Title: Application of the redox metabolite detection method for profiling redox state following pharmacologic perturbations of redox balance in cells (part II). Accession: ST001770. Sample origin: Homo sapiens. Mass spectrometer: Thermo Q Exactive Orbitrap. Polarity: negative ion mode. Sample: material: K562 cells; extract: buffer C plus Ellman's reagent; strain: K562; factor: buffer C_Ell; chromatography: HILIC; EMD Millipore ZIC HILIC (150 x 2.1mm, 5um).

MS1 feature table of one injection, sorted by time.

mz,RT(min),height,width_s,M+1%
274.948,8.46,6.4e4,4,-
227.104,8.46,6.0e4,9,-
508.034,8.46,5.5e4,6,-
365.054,8.48,6.0e4,9,-
182.988,8.50,6.3e5,11,-
226.985,8.50,5.6e5,17,-
260.980,8.50,4.6e5,10,2
213.982,8.50,4.4e5,24,-
258.982,8.50,3.7e5,12,-
321.049,8.50,3.5e5,12,3
401.058,8.50,3.0e5,5,-
291.036,8.50,2.8e5,8,-
222.992,8.50,1.7e5,6,-
134.865,8.50,1.5e5,11,-
384.051,8.50,1.3e5,9,-
550.061,8.50,1.0e5,11,-
359.049,8.50,9.8e4,9,-
374.938,8.50,8.0e4,9,-
306.013,8.50,7.7e4,6,-
398.058,8.50,7.5e4,9,-
380.048,8.50,7.5e4,4,-
289.029,8.50,7.4e4,6,-
399.042,8.50,7.2e4,11,-
454.891,8.50,7.0e4,13,-
579.952,8.50,6.2e4,4,-
247.040,8.52,1.5e5,15,-
94.925,8.53,9.4e5,11,-
88.004,8.53,9.2e5,26,-
145.020,8.53,9.1e5,13,-
245.007,8.53,9.0e5,13,-
144.007,8.53,7.8e5,17,-
214.997,8.53,6.9e5,13,-
246.057,8.53,5.4e5,16,3
229.977,8.53,4.6e5,18,-
546.959,8.53,4.3e5,14,25
146.867,8.53,4.2e5,11,-
130.889,8.53,4.1e5,6,-
124.988,8.53,3.7e5,15,-
160.025,8.53,3.3e5,11,-
144.870,8.53,3.2e5,11,-
246.020,8.53,2.8e5,11,-
193.024,8.53,2.0e5,22,-
144.968,8.53,1.6e5,9,-
164.836,8.53,1.6e5,6,-
242.007,8.53,1.6e5,6,-
382.063,8.53,1.3e5,11,-
270.798,8.53,1.3e5,6,-
268.801,8.53,1.2e5,6,-
431.105,8.53,1.1e5,15,-
322.083,8.53,1.1e5,9,-
561.971,8.53,1.1e5,11,13
578.949,8.53,1.0e5,19,-
230.067,8.53,9.9e4,6,-
328.169,8.53,9.8e4,18,-
547.088,8.53,9.8e4,11,-
482.116,8.53,9.7e4,9,-
261.062,8.53,9.6e4,6,-
246.047,8.53,8.9e4,6,-
249.026,8.53,8.6e4,11,-
344.111,8.53,7.6e4,9,-
330.166,8.53,6.9e4,6,-
366.972,8.53,6.6e4,6,-
567.003,8.53,6.5e4,6,-
362.995,8.53,6.2e4,6,-
319.080,8.53,6.0e4,6,-
368.056,8.53,5.8e4,6,-
326.065,8.55,8.9e5,7,12
396.961,8.55,3.0e5,13,-
244.023,8.57,8.5e5,11,-
83.014,8.57,6.7e5,34,-
215.042,8.57,6.3e5,11,-
182.010,8.57,5.1e5,30,-
170.833,8.57,4.3e5,11,-
105.019,8.57,4.2e5,28,-
134.046,8.57,3.2e5,9,-
70.946,8.57,3.2e5,9,-
247.004,8.57,2.9e5,11,-
168.836,8.57,2.7e5,9,-
72.943,8.57,2.5e5,11,-
223.997,8.57,1.6e5,14,-
194.059,8.57,1.6e5,13,-
247.046,8.57,1.2e5,10,-
319.006,8.57,1.1e5,6,-
456.888,8.57,1.1e5,6,-
114.020,8.57,1.0e5,15,-
256.050,8.57,9.0e4,19,-
312.173,8.57,7.0e4,6,-
292.040,8.57,6.6e4,9,-
233.044,8.59,1.0e5,13,-
174.041,8.60,8.9e5,24,-
286.003,8.60,7.1e5,6,-
230.998,8.60,5.0e5,15,-
226.987,8.60,4.5e5,15,-
160.842,8.60,3.4e5,17,-
162.839,8.60,3.2e5,17,-
112.012,8.60,3.1e5,17,-
239.077,8.60,1.8e5,10,-
211.986,8.60,1.6e5,19,-
563.950,8.60,1.4e5,12,14
162.041,8.60,1.4e5,11,-
229.012,8.60,1.2e5,10,-
227.035,8.60,1.2e5,9,-
427.127,8.60,1.1e5,10,-
227.012,8.60,1.1e5,13,-
227.089,8.60,9.5e4,6,-
391.033,8.60,9.3e4,6,-
596.077,8.60,9.0e4,9,-
293.011,8.60,6.2e4,9,-
195.811,8.64,3.9e5,26,-
327.058,8.64,1.7e5,13,-
369.122,8.64,1.6e5,5,-
170.997,8.64,1.3e5,11,-
378.086,8.64,1.3e5,14,-
380.048,8.64,1.1e5,10,-
347.076,8.64,1.1e5,9,-
226.978,8.64,8.9e4,6,-
226.040,8.64,8.2e4,6,-
247.994,8.64,7.9e4,4,-
306.101,8.64,7.7e4,6,-
245.114,8.64,7.4e4,6,-
239.140,8.64,6.0e4,4,-
241.218,8.64,5.9e4,6,-
385.052,8.64,5.8e4,6,-
229.948,8.64,5.6e4,6,-
323.063,8.66,1.2e5,18,-
197.808,8.68,6.0e5,26,-
323.080,8.68,4.9e5,15,9
394.081,8.68,4.6e5,30,-
355.052,8.68,3.4e5,15,18
397.080,8.68,3.1e5,11,5
351.075,8.68,2.9e5,6,17
199.805,8.68,2.9e5,11,-
305.052,8.68,2.8e5,14,-
350.031,8.68,2.7e5,6,-
352.028,8.68,2.4e5,5,-
123.062,8.68,1.9e5,11,-
547.170,8.68,1.8e5,7,28
574.095,8.68,1.5e5,10,13
322.083,8.68,1.2e5,9,-
407.990,8.68,1.2e5,6,-
277.057,8.68,1.2e5,15,-
483.098,8.68,1.1e5,6,51
413.040,8.68,1.0e5,6,-
145.051,8.68,9.9e4,11,-
371.067,8.68,8.8e4,11,-
409.987,8.68,8.3e4,6,-
248.078,8.68,7.3e4,6,-
343.089,8.68,6.9e4,9,-
385.116,8.68,6.9e4,6,-
299.118,8.68,6.8e4,4,-
230.067,8.68,6.7e4,6,-
305.064,8.68,5.6e4,6,-
439.149,8.71,4.6e5,13,20
74.025,8.71,3.7e5,15,-
228.064,8.71,3.0e5,16,-
549.175,8.71,2.9e5,11,-
607.135,8.71,1.4e5,5,-
551.172,8.71,1.3e5,7,-
565.203,8.71,1.2e5,9,-
123.999,8.71,1.1e5,26,-
310.079,8.71,1.1e5,13,-
135.045,8.71,9.2e4,9,-
374.123,8.71,9.0e4,6,-
354.074,8.71,8.8e4,16,-
364.119,8.71,8.8e4,9,-
350.078,8.71,5.7e4,9,-
448.124,8.73,2.2e5,16,21
298.115,8.75,5.1e5,13,-
130.087,8.75,4.1e5,37,-
375.155,8.75,2.4e5,6,-
249.109,8.75,2.1e5,12,-
78.959,8.75,2.0e5,9,-
129.056,8.75,1.5e5,34,-
300.086,8.75,1.5e5,10,-
106.996,8.75,1.4e5,32,-
556.210,8.75,1.1e5,12,14
481.101,8.75,1.1e5,9,-
367.048,8.75,8.9e4,13,-
146.046,8.75,8.7e4,9,-
201.052,8.75,7.4e4,11,-
100.040,8.75,6.9e4,9,-
429.153,8.75,6.5e4,13,-
199.991,8.75,5.5e4,9,-
428.110,8.77,3.7e5,9,17
346.128,8.77,2.0e5,14,-
447.139,8.77,1.1e5,16,8
436.160,8.78,8.9e5,12,15
226.049,8.78,7.2e5,10,-
316.117,8.78,6.3e5,12,15
411.166,8.78,5.8e5,10,10
680.249,8.78,3.0e5,12,24
152.996,8.78,2.6e5,13,-
644.271,8.78,2.1e5,9,-
192.989,8.78,1.7e5,15,-
230.020,8.78,1.7e5,9,-
418.149,8.78,1.7e5,10,-
166.039,8.78,1.6e5,13,-
371.020,8.78,1.6e5,21,32
125.001,8.78,1.5e5,11,-
159.066,8.78,1.3e5,15,-
